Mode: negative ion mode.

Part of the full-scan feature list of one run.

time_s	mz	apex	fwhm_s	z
448	127.873	2.7e1	10	-
448	165.906	6.1e0	5	-
449	100.935	1.8e1	7	-
449	173.870	1.1e1	4	-
449	144.925	1.4e1	7	-
449	122.893	7.1e0	5	-
450	135.902	1.4e1	3	-
450	114.938	1.0e1	4	-
451	102.948	2.4e1	8	-
451	209.834	5.1e0	6	-
452	125.873	3.3e1	17	-
452	141.870	8.1e0	3	-
452	207.828	4.8e0	3	-
453	183.012	1.7e1	7	-
453	115.920	3.4e1	29	-
453	162.984	1.6e1	3	-
453	134.990	1.1e1	4	-
453	145.933	9.1e0	9	-
454	137.007	4.0e1	34	-
454	172.882	6.1e0	4	-
454	197.807	1.3e1	4	-
454	217.870	1.0e1	5	-
455	134.987	1.1e1	7	-
455	218.866	1.0e1	4	-
455	100.930	2.1e1	4	-
455	146.939	1.6e1	13	-
455	144.915	1.4e1	3	-
457	118.937	8.1e0	4	-
457	101.939	6.1e0	6	-
457	262.851	6.5e0	3	-
458	162.835	1.6e1	5	-
458	178.978	9.1e0	6	-
458	103.921	1.8e1	38	-
459	102.944	2.3e1	6	-
459	123.900	6.1e0	5	-
459	162.986	1.0e1	3	-
459	205.841	8.1e0	5	-
461	160.839	2.1e1	4	-
461	100.933	1.8e1	3	-
461	117.929	1.8e1	17	-
